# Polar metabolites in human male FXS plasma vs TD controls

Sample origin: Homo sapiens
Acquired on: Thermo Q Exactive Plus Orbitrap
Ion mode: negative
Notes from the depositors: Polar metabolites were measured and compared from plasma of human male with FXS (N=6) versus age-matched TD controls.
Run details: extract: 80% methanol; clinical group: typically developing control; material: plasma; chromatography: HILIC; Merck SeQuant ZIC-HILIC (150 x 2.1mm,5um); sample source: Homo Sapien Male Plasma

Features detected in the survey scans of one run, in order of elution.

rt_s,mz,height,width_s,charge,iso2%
484,107.024,4.6e5,13,-,-
484,107.043,4.2e5,13,-,-
484,148.990,3.8e5,24,-,-
484,99.007,3.6e5,44,-,-
484,210.078,2.9e5,7,-,-
484,152.046,1.9e5,14,-,-
484,220.101,1.5e5,11,-,-
484,227.104,1.1e5,20,-,-
484,199.061,1.0e5,6,-,-
484,163.049,9.8e4,10,-,-
484,305.099,9.8e4,13,-,-
484,225.061,9.2e4,9,-,-
484,98.006,8.2e4,9,-,-
484,226.108,7.8e4,9,-,-
484,523.060,7.6e4,11,1,-
484,307.115,6.4e5,13,1,4
484,444.087,8.4e4,13,-,-
485,360.011,3.7e5,13,-,-
485,145.054,3.1e5,4,-,-
485,124.012,2.5e5,6,-,-
485,99.044,2.3e5,31,-,-
485,120.995,2.2e5,30,-,-
485,294.179,8.9e4,28,-,-
485,343.046,3.1e5,13,1,-
487,304.071,6.3e5,10,-,-
487,162.048,5.5e5,45,-,-
487,187.072,4.8e5,11,-,-
487,106.980,4.3e5,27,-,-
487,166.017,4.3e5,20,-,-
487,367.082,3.9e5,9,1,-
487,403.103,2.3e5,9,-,-
487,171.019,1.8e5,14,-,-
487,288.076,1.4e5,7,-,-
487,145.004,1.3e5,6,-,-
487,322.114,1.1e5,10,-,-
487,327.068,8.9e4,11,-,-
487,398.004,6.7e4,16,-,-
487,385.092,2.7e5,9,1,-
487,314.117,1.2e5,11,-,-
487,239.064,8.8e4,10,-,-
488,167.043,4.7e5,18,-,-
488,147.065,3.9e5,16,-,-
488,102.026,2.5e5,27,-,-
488,108.011,2.0e5,10,-,-
488,84.044,1.9e5,16,-,-
488,145.069,1.7e5,9,-,-
488,177.040,1.5e5,33,-,-
488,346.056,1.4e5,14,-,-
488,144.037,1.4e5,23,-,-
488,363.004,7.9e4,16,-,-
488,123.901,7.6e4,10,-,-
488,382.048,6.3e5,10,1,-
488,383.100,1.7e5,10,1,-
488,335.095,1.5e5,13,1,-
489,80.964,5.1e5,6,-,-
489,286.060,3.8e5,11,1,5
489,175.072,2.0e5,17,-,-
489,432.130,2.0e5,9,1,-
489,475.148,1.2e5,6,1,-
489,109.028,1.1e5,46,-,-
489,459.170,1.1e5,11,1,-
489,74.992,9.1e4,6,-,-
489,364.038,8.6e4,9,-,-
490,397.004,2.4e5,14,-,-
491,292.059,8.0e5,11,1,5
491,121.028,5.5e5,20,-,-
491,146.058,5.5e5,16,-,-
491,125.034,4.6e5,20,-,-
491,170.045,4.4e5,17,-,-
491,129.037,4.3e5,18,-,-
491,101.071,3.3e5,14,-,-
491,151.050,2.4e5,20,-,-
491,94.976,2.2e5,6,-,-
491,212.075,2.0e5,18,-,-
491,173.082,1.9e5,13,-,-
491,171.138,1.4e5,48,-,-
491,460.026,1.4e5,9,-,-
491,378.994,1.3e5,14,-,-
491,460.110,1.3e5,9,-,-
491,134.071,1.1e5,13,-,-
491,481.165,1.1e5,10,1,-
491,173.008,1.1e5,37,-,-
491,81.952,1.1e5,9,-,-
491,166.050,9.7e4,11,-,-
491,201.019,8.1e4,14,-,-
491,356.150,7.0e4,16,-,-
491,540.055,6.6e4,13,-,-
491,439.055,6.6e4,10,-,-
492,75.007,7.7e5,9,-,-
492,91.029,6.6e5,13,-,-
492,130.040,6.3e5,18,-,-
492,165.018,6.3e5,16,-,-
492,125.006,5.7e5,14,-,-
492,133.051,4.3e5,14,-,-
492,146.035,2.8e5,11,-,-
492,177.077,2.4e5,7,-,-
492,119.024,2.3e5,13,-,-
492,97.039,1.9e5,20,-,-
492,218.067,1.3e5,11,-,-
492,126.055,1.2e5,23,-,-
